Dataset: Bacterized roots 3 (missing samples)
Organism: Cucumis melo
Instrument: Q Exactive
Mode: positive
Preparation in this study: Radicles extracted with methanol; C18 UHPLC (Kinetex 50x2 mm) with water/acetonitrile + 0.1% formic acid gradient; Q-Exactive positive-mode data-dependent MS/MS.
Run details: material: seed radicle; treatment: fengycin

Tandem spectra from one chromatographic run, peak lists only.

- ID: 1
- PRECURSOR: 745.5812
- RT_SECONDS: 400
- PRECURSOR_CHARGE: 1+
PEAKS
• 83.060 → 45
• 240.981 → 56
• 254.961 → 100
• 254.997 → 63
• 256.977 → 37
• 268.976 → 46
• 274.987 → 29
• 325.075 → 53
• 339.091 → 29
• 409.169 → 34
END

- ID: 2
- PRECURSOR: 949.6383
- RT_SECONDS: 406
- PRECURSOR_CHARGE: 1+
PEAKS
• 75.026 → 21
• 77.041 → 25
• 83.085 → 12
• 91.057 → 100
• 93.036 → 58
• 95.015 → 12
• 105.072 → 31
• 133.103 → 16
• 147.119 → 73
• 933.605 → 24
END

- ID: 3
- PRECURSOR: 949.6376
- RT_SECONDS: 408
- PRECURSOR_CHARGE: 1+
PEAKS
• 75.026 → 17
• 77.041 → 21
• 79.020 → 14
• 91.057 → 100
• 93.036 → 45
• 105.072 → 34
• 114.072 → 12
• 133.103 → 15
• 147.119 → 65
• 933.605 → 18
END

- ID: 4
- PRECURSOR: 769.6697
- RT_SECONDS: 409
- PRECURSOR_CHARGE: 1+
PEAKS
• 197.010 → 21
• 198.990 → 11
• 213.005 → 30
• 214.985 → 42
• 229.000 → 100
• 230.979 → 10
• 232.995 → 23
• 247.010 → 33
• 248.990 → 11
• 769.669 → 99
END

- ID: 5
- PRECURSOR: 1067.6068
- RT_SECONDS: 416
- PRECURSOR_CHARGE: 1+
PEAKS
• 91.057 → 100
• 93.036 → 26
• 147.119 → 55
• 169.035 → 23
• 351.026 → 24
• 433.300 → 28
• 498.219 → 22
• 505.887 → 28
• 601.475 → 23
• 759.936 → 25
END

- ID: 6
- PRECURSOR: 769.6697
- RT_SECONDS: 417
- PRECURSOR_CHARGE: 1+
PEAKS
• 197.011 → 18
• 198.990 → 12
• 213.005 → 31
• 214.984 → 46
• 229.000 → 100
• 230.979 → 10
• 232.995 → 28
• 247.011 → 36
• 248.990 → 11
• 769.668 → 91
END

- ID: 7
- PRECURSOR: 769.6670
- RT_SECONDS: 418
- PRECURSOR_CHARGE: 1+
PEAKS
• 197.010 → 18
• 198.990 → 11
• 213.005 → 35
• 214.984 → 45
• 229.000 → 100
• 230.980 → 7
• 232.995 → 25
• 247.010 → 33
• 248.989 → 10
• 769.669 → 92
END

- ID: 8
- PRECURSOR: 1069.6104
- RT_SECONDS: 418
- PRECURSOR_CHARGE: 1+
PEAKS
• 91.057 → 19
• 93.036 → 10
• 105.072 → 7
• 147.119 → 25
• 169.035 → 12
• 229.001 → 11
• 230.001 → 9
• 393.795 → 7
• 602.487 → 13
• 1069.605 → 100
END

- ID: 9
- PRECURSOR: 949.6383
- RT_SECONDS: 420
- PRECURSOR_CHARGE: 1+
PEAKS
• 75.026 → 23
• 77.041 → 25
• 79.021 → 17
• 83.085 → 14
• 91.057 → 100
• 93.036 → 54
• 105.072 → 32
• 133.104 → 19
• 147.119 → 71
• 933.604 → 21
END

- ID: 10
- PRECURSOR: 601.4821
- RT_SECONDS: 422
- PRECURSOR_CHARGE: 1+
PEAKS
• 197.010 → 19
• 213.005 → 33
• 214.984 → 45
• 229.000 → 100
• 230.980 → 8
• 232.995 → 18
• 247.010 → 34
• 248.990 → 9
• 281.103 → 10
• 601.478 → 68
END

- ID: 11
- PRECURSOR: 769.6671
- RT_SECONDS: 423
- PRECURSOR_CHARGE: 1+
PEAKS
• 197.010 → 15
• 198.990 → 9
• 213.005 → 32
• 214.984 → 39
• 229.000 → 100
• 230.979 → 10
• 232.995 → 22
• 247.010 → 26
• 248.990 → 9
• 769.668 → 82
END

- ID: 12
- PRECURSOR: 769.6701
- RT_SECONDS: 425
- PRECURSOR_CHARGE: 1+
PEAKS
• 197.010 → 21
• 198.989 → 10
• 213.005 → 26
• 214.984 → 40
• 229.000 → 100
• 230.979 → 8
• 232.995 → 25
• 247.010 → 37
• 248.990 → 14
• 769.668 → 85
END

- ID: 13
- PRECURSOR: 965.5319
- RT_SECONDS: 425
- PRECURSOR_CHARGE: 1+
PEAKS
• 91.057 → 11
• 93.036 → 10
• 147.119 → 14
• 213.007 → 7
• 214.986 → 9
• 229.000 → 21
• 247.011 → 9
• 433.299 → 8
• 601.484 → 13
• 965.540 → 100
END

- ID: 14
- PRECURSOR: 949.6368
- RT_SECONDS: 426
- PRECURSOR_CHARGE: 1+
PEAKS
• 75.026 → 27
• 77.041 → 28
• 79.021 → 13
• 91.057 → 100
• 93.036 → 54
• 105.072 → 36
• 114.073 → 12
• 133.103 → 13
• 147.119 → 64
• 933.612 → 18
END

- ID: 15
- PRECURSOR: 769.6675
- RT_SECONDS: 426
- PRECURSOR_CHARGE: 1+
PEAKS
• 197.010 → 17
• 198.989 → 14
• 213.005 → 28
• 214.984 → 44
• 229.000 → 98
• 230.979 → 7
• 232.995 → 27
• 247.010 → 32
• 248.990 → 13
• 769.668 → 100
END

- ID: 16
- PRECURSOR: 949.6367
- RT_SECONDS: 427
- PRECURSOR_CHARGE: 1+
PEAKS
• 75.026 → 23
• 77.041 → 30
• 79.021 → 18
• 83.085 → 16
• 91.057 → 100
• 93.036 → 58
• 105.072 → 35
• 114.073 → 13
• 147.119 → 79
• 933.605 → 20
END

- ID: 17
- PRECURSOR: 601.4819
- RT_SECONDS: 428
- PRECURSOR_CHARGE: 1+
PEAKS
• 197.010 → 17
• 213.005 → 30
• 214.984 → 52
• 229.000 → 100
• 232.994 → 23
• 247.010 → 35
• 248.989 → 12
• 267.087 → 10
• 281.103 → 10
• 601.479 → 94
END

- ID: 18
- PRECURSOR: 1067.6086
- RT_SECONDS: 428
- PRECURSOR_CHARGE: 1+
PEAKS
• 91.057 → 46
• 167.054 → 54
• 221.083 → 20
• 225.042 → 74
• 229.000 → 42
• 239.093 → 100
• 295.102 → 37
• 299.060 → 57
• 433.294 → 36
• 601.485 → 22
END

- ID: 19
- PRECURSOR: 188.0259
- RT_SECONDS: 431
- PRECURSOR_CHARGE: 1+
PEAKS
• 105.953 → 8
• 121.965 → 5
• 123.963 → 100
• 146.979 → 34
• 146.997 → 11
• 164.990 → 5
• 165.007 → 30
• 188.022 → 5
END

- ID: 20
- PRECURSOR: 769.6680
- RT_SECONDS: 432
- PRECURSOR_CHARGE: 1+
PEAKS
• 197.010 → 18
• 198.989 → 13
• 213.005 → 25
• 214.985 → 38
• 229.000 → 100
• 230.980 → 9
• 232.995 → 23
• 247.010 → 35
• 248.990 → 8
• 769.670 → 95
END

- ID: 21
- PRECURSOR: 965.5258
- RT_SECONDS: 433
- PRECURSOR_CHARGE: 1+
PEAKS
• 91.057 → 10
• 147.119 → 10
• 214.984 → 5
• 215.757 → 5
• 229.000 → 18
• 433.295 → 8
• 444.669 → 5
• 601.477 → 9
• 900.829 → 5
• 965.540 → 100
END

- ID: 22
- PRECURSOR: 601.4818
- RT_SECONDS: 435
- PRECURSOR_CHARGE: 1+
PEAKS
• 197.010 → 19
• 198.990 → 9
• 213.005 → 25
• 214.984 → 41
• 229.000 → 100
• 232.995 → 27
• 247.011 → 33
• 248.989 → 9
• 281.103 → 12
• 601.480 → 85
END

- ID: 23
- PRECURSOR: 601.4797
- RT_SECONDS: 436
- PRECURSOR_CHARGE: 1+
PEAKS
• 197.011 → 18
• 213.005 → 26
• 214.984 → 46
• 229.000 → 100
• 230.980 → 12
• 232.994 → 25
• 247.010 → 30
• 248.989 → 11
• 281.104 → 15
• 601.479 → 72
END

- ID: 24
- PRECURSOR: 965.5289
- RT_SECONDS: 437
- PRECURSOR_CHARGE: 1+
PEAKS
• 91.057 → 10
• 93.036 → 6
• 139.879 → 4
• 147.119 → 5
• 174.803 → 5
• 214.985 → 6
• 229.000 → 16
• 433.297 → 9
• 601.482 → 16
• 965.540 → 100
END

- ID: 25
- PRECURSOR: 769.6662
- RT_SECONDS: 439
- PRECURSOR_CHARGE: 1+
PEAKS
• 197.010 → 14
• 198.989 → 10
• 213.005 → 33
• 214.984 → 42
• 229.000 → 100
• 230.979 → 10
• 232.995 → 18
• 247.010 → 32
• 248.990 → 9
• 769.669 → 71
END

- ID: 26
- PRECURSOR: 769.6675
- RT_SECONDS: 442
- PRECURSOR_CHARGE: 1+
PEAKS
• 197.010 → 17
• 198.989 → 10
• 213.005 → 27
• 214.984 → 35
• 229.000 → 100
• 230.980 → 11
• 232.994 → 19
• 247.010 → 34
• 248.989 → 10
• 769.670 → 91
END

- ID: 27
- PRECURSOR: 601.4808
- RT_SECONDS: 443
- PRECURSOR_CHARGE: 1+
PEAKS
• 197.010 → 19
• 198.990 → 13
• 213.005 → 31
• 214.984 → 39
• 229.000 → 100
• 232.995 → 21
• 247.010 → 36
• 248.991 → 11
• 281.104 → 10
• 601.480 → 75
END

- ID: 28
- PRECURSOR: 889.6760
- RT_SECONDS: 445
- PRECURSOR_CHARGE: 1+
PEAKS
• 75.026 → 17
• 77.041 → 21
• 91.057 → 84
• 93.036 → 52
• 105.072 → 25
• 133.103 → 20
• 147.119 → 100
• 170.134 → 15
• 217.197 → 21
• 315.306 → 14
END

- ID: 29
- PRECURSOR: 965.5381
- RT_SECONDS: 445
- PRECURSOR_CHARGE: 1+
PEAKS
• 83.085 → 14
• 91.057 → 36
• 147.119 → 24
• 213.005 → 21
• 214.985 → 20
• 229.000 → 50
• 601.482 → 42
• 681.340 → 100
• 687.385 → 30
• 838.828 → 17
END

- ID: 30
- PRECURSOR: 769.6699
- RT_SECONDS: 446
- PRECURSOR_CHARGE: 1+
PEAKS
• 197.010 → 15
• 198.989 → 9
• 213.005 → 31
• 214.984 → 37
• 229.000 → 100
• 230.980 → 9
• 232.995 → 25
• 247.010 → 31
• 248.990 → 7
• 769.669 → 85
END

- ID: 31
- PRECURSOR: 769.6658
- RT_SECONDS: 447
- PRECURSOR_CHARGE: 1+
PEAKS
• 197.011 → 18
• 198.990 → 12
• 213.005 → 32
• 214.984 → 40
• 229.000 → 100
• 230.980 → 8
• 232.995 → 27
• 247.011 → 35
• 248.990 → 10
• 769.669 → 85
END

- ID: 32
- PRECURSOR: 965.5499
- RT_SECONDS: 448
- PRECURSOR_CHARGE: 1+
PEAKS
• 85.028 → 39
• 91.057 → 73
• 147.119 → 54
• 197.009 → 30
• 229.000 → 78
• 247.009 → 35
• 519.289 → 38
• 601.480 → 54
• 681.339 → 100
• 687.388 → 49
END

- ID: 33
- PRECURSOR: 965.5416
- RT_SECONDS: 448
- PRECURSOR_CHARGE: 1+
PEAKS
• 91.057 → 7
• 147.119 → 9
• 229.000 → 13
• 405.135 → 5
• 433.299 → 6
• 519.286 → 8
• 601.482 → 9
• 681.340 → 14
• 687.388 → 9
• 965.548 → 100
END

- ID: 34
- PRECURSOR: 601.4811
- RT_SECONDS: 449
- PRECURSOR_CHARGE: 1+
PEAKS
• 197.011 → 15
• 198.989 → 9
• 213.005 → 31
• 214.984 → 43
• 229.000 → 100
• 232.995 → 23
• 247.010 → 37
• 248.989 → 14
• 281.103 → 11
• 601.480 → 77
END

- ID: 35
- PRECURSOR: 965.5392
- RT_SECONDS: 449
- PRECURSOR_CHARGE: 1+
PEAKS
• 91.057 → 74
• 147.119 → 40
• 213.004 → 36
• 214.983 → 46
• 229.000 → 35
• 433.296 → 34
• 525.336 → 37
• 601.482 → 66
• 681.340 → 100
• 687.392 → 54
END

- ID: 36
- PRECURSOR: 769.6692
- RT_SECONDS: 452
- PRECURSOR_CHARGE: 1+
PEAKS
• 197.010 → 22
• 198.990 → 12
• 213.005 → 32
• 214.985 → 41
• 229.000 → 100
• 230.979 → 11
• 232.995 → 26
• 247.010 → 38
• 248.989 → 13
• 769.669 → 87
END

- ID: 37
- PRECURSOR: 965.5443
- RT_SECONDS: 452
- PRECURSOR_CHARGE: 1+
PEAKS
• 91.057 → 8
• 93.036 → 5
• 147.119 → 6
• 229.000 → 16
• 405.134 → 7
• 433.296 → 10
• 601.484 → 7
• 681.339 → 14
• 687.397 → 5
• 965.554 → 100
END

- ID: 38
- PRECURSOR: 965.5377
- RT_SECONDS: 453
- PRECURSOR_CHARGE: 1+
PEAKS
• 91.057 → 10
• 93.036 → 5
• 147.119 → 8
• 213.005 → 5
• 229.000 → 12
• 433.296 → 11
• 601.483 → 9
• 681.341 → 13
• 687.391 → 7
• 965.547 → 100
END

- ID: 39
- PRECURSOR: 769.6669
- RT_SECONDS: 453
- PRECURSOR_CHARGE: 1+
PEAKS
• 197.010 → 14
• 198.990 → 10
• 213.005 → 29
• 214.984 → 40
• 229.000 → 100
• 230.980 → 9
• 232.995 → 22
• 247.010 → 34
• 248.989 → 11
• 769.668 → 75
END

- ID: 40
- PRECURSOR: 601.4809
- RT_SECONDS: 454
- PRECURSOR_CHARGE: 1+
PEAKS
• 197.010 → 18
• 198.990 → 11
• 213.005 → 32
• 214.984 → 40
• 229.000 → 97
• 232.995 → 29
• 247.010 → 34
• 248.990 → 11
• 281.103 → 12
• 601.481 → 100
END

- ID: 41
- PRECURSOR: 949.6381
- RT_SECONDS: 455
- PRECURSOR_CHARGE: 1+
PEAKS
• 75.026 → 22
• 77.041 → 26
• 91.057 → 100
• 93.036 → 56
• 105.072 → 39
• 114.073 → 13
• 133.104 → 15
• 147.119 → 85
• 217.197 → 15
• 933.613 → 22
END

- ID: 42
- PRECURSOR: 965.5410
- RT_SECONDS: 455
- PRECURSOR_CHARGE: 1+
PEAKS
• 91.057 → 6
• 95.085 → 5
• 147.119 → 6
• 229.000 → 11
• 247.011 → 5
• 433.296 → 8
• 601.483 → 7
• 681.341 → 12
• 687.383 → 6
• 965.545 → 100
END

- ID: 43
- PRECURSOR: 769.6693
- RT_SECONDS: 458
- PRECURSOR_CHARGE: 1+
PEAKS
• 197.010 → 16
• 198.990 → 10
• 213.005 → 29
• 214.984 → 41
• 229.000 → 99
• 232.995 → 27
• 247.010 → 37
• 248.990 → 11
• 252.016 → 9
• 769.669 → 100
END

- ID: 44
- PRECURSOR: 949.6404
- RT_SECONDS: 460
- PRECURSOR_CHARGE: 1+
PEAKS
• 75.026 → 23
• 77.041 → 24
• 79.021 → 14
• 83.085 → 13
• 91.057 → 100
• 93.036 → 59
• 105.072 → 33
• 133.103 → 14
• 147.119 → 68
• 933.607 → 22
END

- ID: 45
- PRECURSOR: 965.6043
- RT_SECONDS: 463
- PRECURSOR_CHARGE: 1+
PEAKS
• 85.028 → 6
• 125.882 → 6
• 226.951 → 9
• 332.775 → 6
• 342.890 → 6
• 681.341 → 21
• 687.389 → 12
• 764.282 → 7
• 803.563 → 7
• 965.605 → 100
END

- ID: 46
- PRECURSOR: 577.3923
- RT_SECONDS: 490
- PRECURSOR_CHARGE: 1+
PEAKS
• 240.982 → 68
• 254.961 → 100
• 254.998 → 70
• 256.976 → 48
• 268.977 → 45
• 270.992 → 30
• 325.076 → 61
• 339.091 → 40
• 409.168 → 54
• 493.261 → 29
END

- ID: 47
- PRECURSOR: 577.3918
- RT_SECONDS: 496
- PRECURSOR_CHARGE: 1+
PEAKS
• 240.982 → 65
• 254.961 → 100
• 254.998 → 67
• 256.977 → 33
• 268.976 → 41
• 272.972 → 25
• 274.987 → 28
• 325.075 → 67
• 339.091 → 31
• 409.168 → 49
END

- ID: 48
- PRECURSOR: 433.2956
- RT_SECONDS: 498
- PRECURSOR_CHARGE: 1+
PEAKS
• 197.010 → 17
• 213.005 → 25
• 214.984 → 34
• 229.000 → 100
• 232.995 → 25
• 247.010 → 41
• 267.089 → 13
• 281.105 → 12
• 283.084 → 14
• 433.296 → 66
END

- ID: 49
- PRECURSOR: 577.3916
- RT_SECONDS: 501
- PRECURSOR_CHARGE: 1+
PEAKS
• 240.982 → 71
• 254.961 → 100
• 254.998 → 68
• 256.976 → 36
• 268.977 → 50
• 274.987 → 34
• 325.075 → 73
• 339.091 → 36
• 409.169 → 49
• 493.262 → 28
END

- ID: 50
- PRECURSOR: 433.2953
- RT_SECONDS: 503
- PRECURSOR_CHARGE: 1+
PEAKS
• 197.010 → 15
• 213.005 → 27
• 214.984 → 38
• 229.000 → 100
• 232.995 → 18
• 247.011 → 33
• 267.088 → 12
• 281.104 → 16
• 283.083 → 15
• 433.295 → 55
END

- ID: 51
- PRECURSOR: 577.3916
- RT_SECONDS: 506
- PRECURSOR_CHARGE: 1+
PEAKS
• 240.982 → 65
• 254.961 → 100
• 254.997 → 63
• 256.977 → 39
• 268.976 → 44
• 274.988 → 25
• 325.075 → 69
• 339.091 → 33
• 409.169 → 54
• 493.262 → 25
END

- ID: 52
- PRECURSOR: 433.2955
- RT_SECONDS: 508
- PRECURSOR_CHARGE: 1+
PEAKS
• 197.010 → 15
• 213.005 → 30
• 214.984 → 38
• 229.000 → 100
• 232.995 → 23
• 247.011 → 43
• 267.088 → 15
• 281.103 → 19
• 283.082 → 15
• 433.296 → 60
END

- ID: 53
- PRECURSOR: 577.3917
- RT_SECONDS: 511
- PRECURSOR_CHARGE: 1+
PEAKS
• 240.982 → 60
• 254.961 → 100
• 254.997 → 54
• 256.977 → 35
• 268.977 → 46
• 270.992 → 24
• 272.971 → 25
• 325.075 → 58
• 339.091 → 32
• 409.168 → 46
END

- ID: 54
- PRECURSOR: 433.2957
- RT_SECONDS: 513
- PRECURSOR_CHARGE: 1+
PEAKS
• 197.010 → 20
• 213.005 → 32
• 214.984 → 42
• 229.000 → 100
• 232.995 → 28
• 247.010 → 38
• 267.087 → 17
• 281.103 → 19
• 283.083 → 15
• 433.295 → 65
END

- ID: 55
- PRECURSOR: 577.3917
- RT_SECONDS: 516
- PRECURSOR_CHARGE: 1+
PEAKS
• 240.982 → 59
• 254.961 → 100
• 254.998 → 74
• 256.977 → 38
• 268.977 → 44
• 270.991 → 23
• 274.987 → 31
• 325.075 → 62
• 339.092 → 32
• 409.169 → 50
END

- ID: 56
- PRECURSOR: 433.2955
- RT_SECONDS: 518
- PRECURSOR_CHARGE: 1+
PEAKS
• 197.010 → 15
• 213.005 → 30
• 214.984 → 48
• 229.000 → 100
• 232.995 → 25
• 247.010 → 38
• 267.088 → 16
• 281.104 → 21
• 283.083 → 17
• 433.295 → 62
END

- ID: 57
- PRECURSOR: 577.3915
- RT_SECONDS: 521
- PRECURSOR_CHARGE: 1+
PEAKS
• 240.982 → 80
• 254.961 → 100
• 254.997 → 70
• 256.977 → 43
• 268.976 → 44
• 274.987 → 35
• 325.075 → 82
• 339.091 → 43
• 409.170 → 65
• 493.260 → 32
END

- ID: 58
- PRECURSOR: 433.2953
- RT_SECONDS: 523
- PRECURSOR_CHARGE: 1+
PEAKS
• 197.010 → 25
• 213.005 → 32
• 214.985 → 39
• 229.000 → 100
• 232.995 → 26
• 247.011 → 36
• 267.089 → 16
• 281.102 → 17
• 283.083 → 16
• 433.295 → 70
END

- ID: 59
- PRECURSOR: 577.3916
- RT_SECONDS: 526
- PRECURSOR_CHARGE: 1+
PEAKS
• 240.982 → 71
• 254.961 → 100
• 254.997 → 70
• 256.977 → 33
• 268.976 → 42
• 274.987 → 26
• 325.075 → 69
• 339.091 → 35
• 409.168 → 54
• 493.260 → 26
END

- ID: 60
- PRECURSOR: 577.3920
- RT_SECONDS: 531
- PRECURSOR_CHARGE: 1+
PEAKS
• 240.982 → 64
• 254.961 → 100
• 254.997 → 65
• 256.977 → 37
• 268.976 → 39
• 274.988 → 28
• 325.075 → 66
• 339.091 → 28
• 409.170 → 44
• 493.260 → 26
END

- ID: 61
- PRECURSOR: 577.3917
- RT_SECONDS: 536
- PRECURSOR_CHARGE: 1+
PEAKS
• 240.982 → 59
• 254.961 → 100
• 254.998 → 63
• 256.977 → 42
• 268.976 → 45
• 270.993 → 36
• 274.987 → 30
• 325.075 → 72
• 339.091 → 37
• 409.167 → 56
END
